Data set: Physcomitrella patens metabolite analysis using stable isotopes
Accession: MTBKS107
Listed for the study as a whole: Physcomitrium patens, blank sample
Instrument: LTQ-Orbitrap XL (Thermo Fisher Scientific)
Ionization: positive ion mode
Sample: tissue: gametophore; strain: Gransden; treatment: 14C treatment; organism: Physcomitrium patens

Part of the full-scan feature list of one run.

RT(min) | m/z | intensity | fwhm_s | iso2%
46.60 | 669.444 | 3.9e4 | 13 | 45
46.60 | 668.441 | 3.8e4 | 16 | -
46.60 | 667.438 | 3.3e4 | 18 | -
46.86 | 392.301 | 1.3e5 | 13 | -
46.86 | 364.269 | 1.2e5 | 13 | -
46.86 | 399.251 | 8.0e4 | 13 | -
46.86 | 347.243 | 5.2e4 | 13 | -
46.86 | 444.309 | 3.1e4 | 13 | -
46.95 | 828.539 | 5.5e4 | 55 | 12
46.95 | 343.266 | 4.7e4 | 575 | -
46.99 | 636.423 | 4.3e4 | 39 | -
47.08 | 303.232 | 5.2e4 | 16 | -
47.08 | 223.988 | 5.1e4 | 585 | -
47.17 | 498.400 | 9.3e4 | 26 | -
47.25 | 689.449 | 5.3e4 | 13 | -
47.25 | 688.446 | 5.1e4 | 16 | -
47.25 | 690.453 | 4.8e4 | 13 | 45
47.25 | 687.443 | 4.1e4 | 16 | -
47.25 | 686.439 | 3.0e4 | 16 | -
47.34 | 618.428 | 1.4e5 | 21 | -
47.34 | 619.432 | 1.2e5 | 21 | -
47.34 | 621.438 | 1.2e5 | 21 | -
47.34 | 620.435 | 1.2e5 | 21 | -
47.34 | 622.442 | 9.9e4 | 21 | -
47.34 | 623.445 | 8.0e4 | 21 | -
47.34 | 550.280 | 7.5e4 | 13 | -
47.34 | 624.448 | 5.8e4 | 21 | -
47.34 | 625.452 | 4.3e4 | 18 | -
47.43 | 635.411 | 3.3e4 | 13 | -
47.47 | 584.424 | 3.7e4 | 44 | -
47.68 | 327.271 | 8.1e4 | 469 | -
47.68 | 730.493 | 4.9e4 | 17 | -
47.68 | 729.490 | 4.6e4 | 15 | -
47.68 | 732.500 | 4.5e4 | 17 | 47
47.68 | 731.496 | 4.3e4 | 17 | -
47.72 | 663.442 | 9.3e4 | 17 | -
47.72 | 519.139 | 9.3e4 | 372 | -
47.72 | 662.439 | 8.5e4 | 17 | -
47.72 | 664.446 | 7.9e4 | 17 | -
47.72 | 661.436 | 6.8e4 | 15 | -
47.72 | 665.449 | 5.9e4 | 17 | 41
47.72 | 660.432 | 3.7e4 | 17 | -
47.72 | 668.397 | 3.1e4 | 15 | -
47.72 | 667.394 | 3.0e4 | 15 | -
47.76 | 959.571 | 6.1e4 | 47 | -
47.80 | 313.228 | 7.8e4 | 12 | -
47.80 | 613.483 | 7.2e4 | 50 | -
47.93 | 960.574 | 3.6e4 | 47 | -
47.93 | 329.287 | 2.9e4 | 506 | -
48.01 | 537.150 | 9.7e4 | 361 | -
48.05 | 461.384 | 5.4e4 | 363 | -
48.05 | 657.226 | 5.0e4 | 598 | -
48.05 | 443.374 | 3.2e4 | 314 | -
48.09 | 828.523 | 1.2e5 | 15 | -
48.09 | 830.530 | 1.1e5 | 17 | 58
48.09 | 520.138 | 3.2e4 | 305 | -
48.13 | 829.526 | 1.1e5 | 17 | -
48.13 | 827.520 | 8.2e4 | 17 | -
48.13 | 826.516 | 7.4e4 | 17 | -
48.13 | 373.098 | 4.4e4 | 444 | -
48.13 | 834.482 | 3.6e4 | 20 | 73
48.13 | 794.489 | 3.5e4 | 20 | -
48.13 | 793.486 | 3.0e4 | 15 | -
48.13 | 795.493 | 2.9e4 | 17 | -
48.13 | 833.478 | 2.9e4 | 17 | -
48.25 | 343.332 | 7.5e4 | 12 | -
48.25 | 298.274 | 6.6e4 | 15 | -
48.25 | 280.264 | 3.3e4 | 15 | -
48.34 | 368.425 | 4.5e4 | 28 | -
48.38 | 798.483 | 6.6e4 | 15 | -
48.38 | 800.489 | 6.6e4 | 15 | 57
48.38 | 799.486 | 6.3e4 | 15 | -
48.38 | 797.480 | 6.0e4 | 15 | -
48.38 | 618.429 | 5.1e4 | 15 | -
48.38 | 619.432 | 4.2e4 | 20 | -
48.38 | 621.439 | 4.1e4 | 18 | -
48.38 | 622.442 | 3.7e4 | 20 | -
48.38 | 796.476 | 3.5e4 | 13 | -
48.42 | 620.435 | 4.5e4 | 20 | -
48.42 | 623.445 | 3.2e4 | 18 | -
48.47 | 556.173 | 1.4e5 | 337 | -
48.47 | 279.159 | 7.1e4 | 23 | -
48.47 | 149.023 | 3.5e4 | 18 | -
48.55 | 727.473 | 3.5e4 | 16 | -
48.55 | 726.470 | 3.4e4 | 13 | -
48.60 | 555.176 | 2.1e5 | 352 | -
48.60 | 650.439 | 9.9e4 | 51 | -
48.64 | 827.520 | 3.3e4 | 18 | -
48.68 | 378.322 | 6.7e4 | 13 | -
48.68 | 830.530 | 6.2e4 | 16 | 52
48.68 | 350.290 | 6.1e4 | 13 | -
48.68 | 829.526 | 5.7e4 | 18 | -
48.68 | 828.523 | 4.8e4 | 18 | -
48.86 | 530.383 | 4.3e4 | 13 | -
48.90 | 728.477 | 1.1e5 | 13 | -
48.90 | 727.473 | 9.6e4 | 13 | -
48.90 | 584.423 | 9.4e4 | 31 | 9
48.90 | 729.480 | 9.2e4 | 13 | -
48.90 | 730.483 | 7.8e4 | 13 | 51
48.90 | 726.470 | 7.5e4 | 13 | -
